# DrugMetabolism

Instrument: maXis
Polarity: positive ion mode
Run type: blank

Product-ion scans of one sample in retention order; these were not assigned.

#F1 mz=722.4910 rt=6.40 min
{663.454[100.0] 664.457[46.5] 607.392[42.5] 685.435[25.0] 551.328[23.0] 495.266[20.1] 608.394[20.0] 665.456[10.2] 552.332[9.9] 439.205[6.9] 496.270[5.2] 686.436[4.4] 175.127[3.4] 383.144[3.1] 117.086[3.1]}

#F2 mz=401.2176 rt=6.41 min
{399.310[100.0] 352.678[98.1] 353.178[43.2] 353.677[25.8] 163.074[25.5] 378.002[21.1] 389.721[21.1] 354.681[16.6] 368.000[14.7] 348.994[12.4] 399.274[11.8] 338.982[10.3] 370.993[10.0] 377.012[10.0] 325.655[9.7] 358.990[9.2] 378.990[8.9] 101.092[8.7] 355.190[8.7] 390.722[8.7] 350.000[8.2] 139.981[7.9] 271.106[7.9] 390.210[7.9] 197.080[7.4] 215.119[7.4] 225.085[7.4] 291.115[7.1]}

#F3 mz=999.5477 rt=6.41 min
{337.104[100.0] 338.108[22.8] 175.131[17.5] 233.175[15.9] 117.087[14.1] 685.432[13.6] 291.217[11.9] 115.072[8.4] 204.153[6.5] 166.125[5.6] 157.122[5.0] 262.194[4.8] 349.260[4.8] 99.076[4.6] 339.104[4.5] 195.146[4.3] 159.135[4.3] 224.167[4.0] 101.093[4.0] 108.084[3.9] 686.433[3.9] 137.101[3.7] 87.040[3.6] 320.235[3.5] 541.390[3.4] 465.336[3.3]}

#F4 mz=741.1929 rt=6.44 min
{299.061[100.0] 503.109[67.0] 355.074[35.3] 687.143[34.1] 225.040[28.2] 504.106[26.4] 356.071[25.8] 239.086[23.7] 273.185[23.4] 429.093[22.0] 360.030[19.9] 415.040[19.0] 300.063[18.1] 359.046[18.1] 149.042[16.9] 430.089[16.9] 467.313[16.6] 305.876[16.3] 344.905[15.7] 167.054[15.4] 418.040[15.4] 687.470[14.8] 341.016[14.2] 663.444[14.2] 117.089[13.6] 175.133[13.6] 281.049[13.1] 283.030[13.1]}

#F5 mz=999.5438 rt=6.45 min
{337.104[100.0] 175.131[39.7] 233.173[36.4] 338.109[22.6] 291.218[18.3] 117.087[18.3] 262.195[16.7] 157.120[15.1] 166.126[13.0] 685.430[10.5] 686.436[9.9] 204.153[9.6] 320.239[8.8] 137.104[8.1] 349.259[8.0] 101.092[6.7] 115.070[5.7] 367.275[5.7] 425.315[5.4] 234.178[4.4] 339.115[4.4] 108.083[4.3] 657.477[4.3] 159.133[4.2] 215.165[3.9] 195.142[3.8] 541.395[3.8] 408.306[3.7]}

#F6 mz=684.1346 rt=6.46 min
{117.086[100.0] 365.133[50.5] 108.082[47.1] 175.131[46.5] 366.140[41.7] 137.104[39.8] 233.177[39.2] 291.215[37.9] 99.077[34.1] 186.121[33.4] 115.071[32.1] 286.855[30.2] 87.040[29.8] 367.140[29.8] 166.127[29.3] 338.107[29.3] 337.106[27.0] 664.464[27.0] 215.144[26.8] 273.191[26.6] 409.767[26.6] 195.145[24.6] 267.175[23.6] 525.348[22.1] 176.136[20.8] 663.454[20.8] 665.470[20.1] 244.167[19.9]}

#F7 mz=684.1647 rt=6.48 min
{175.131[100.0] 233.176[70.8] 99.076[50.1] 366.138[47.8] 117.087[45.7] 157.120[45.7] 664.459[32.4] 291.215[28.7] 679.470[28.2] 87.040[27.4] 166.124[26.9] 338.109[26.6] 389.251[25.6] 409.264[25.1] 496.825[24.8] 438.285[24.5] 365.139[24.3] 387.219[24.0] 681.462[23.0] 204.155[22.2] 337.107[22.2] 325.216[21.7] 186.122[21.4] 108.081[20.9] 137.103[20.6] 286.863[19.8] 467.310[19.8] 468.311[19.8]}

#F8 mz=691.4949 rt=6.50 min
{687.806[100.0] 688.141[55.4] 687.463[25.0] 175.133[19.3] 233.172[13.1] 215.152[11.9] 108.080[11.0] 137.104[10.5] 115.072[10.0] 99.076[9.7] 157.119[9.6] 688.471[9.2] 688.419[8.7] 563.382[8.2] 389.255[7.7] 117.087[7.4] 186.120[7.4] 621.426[7.3] 687.131[7.3] 622.419[6.4] 204.155[6.3] 679.457[6.3] 365.141[6.0] 505.326[5.6] 87.042[5.4] 425.307[5.4] 166.126[5.0] 196.151[5.0]}

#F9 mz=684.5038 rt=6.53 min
{117.089[100.0] 175.131[47.3] 365.135[37.9] 99.075[31.0] 367.138[30.5] 366.136[27.4] 166.125[23.4] 233.177[21.7] 338.112[18.4] 339.111[16.9] 409.272[16.9] 101.091[16.2] 679.467[16.0] 193.771[15.7] 115.076[14.8] 438.287[14.6] 213.119[13.8] 505.337[12.4] 621.424[12.2] 232.119[11.7] 337.100[11.7] 591.365[11.7] 525.363[11.5] 496.328[11.0] 186.121[10.7] 681.988[10.7] 217.106[10.5] 203.136[10.3]}

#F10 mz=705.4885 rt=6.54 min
{365.137[100.0] 366.136[19.4] 117.087[6.0] 337.100[6.0] 175.137[5.0] 233.172[4.9] 367.130[4.3] 261.135[3.2] 262.135[3.0]}

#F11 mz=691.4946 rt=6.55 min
{687.809[100.0] 166.126[68.3] 117.087[52.1] 233.173[51.5] 688.147[43.8] 175.132[43.0] 108.081[41.3] 137.104[35.3] 687.466[35.0] 186.124[28.7] 505.347[28.4] 99.074[27.8] 157.116[26.2] 115.071[24.8] 273.190[23.1] 206.137[22.6] 234.178[20.4] 185.114[20.1] 337.103[19.6] 257.155[18.2] 322.228[17.6] 677.443[17.1] 688.481[16.2] 87.041[15.1] 177.142[14.6] 561.330[14.1] 195.150[13.8] 445.273[13.8]}

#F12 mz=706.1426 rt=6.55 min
{365.136[100.0] 366.139[41.9] 706.151[25.0] 365.075[4.5] 99.077[4.5] 337.098[4.5] 305.873[4.0] 117.091[3.4] 166.126[3.3] 447.286[3.0]}
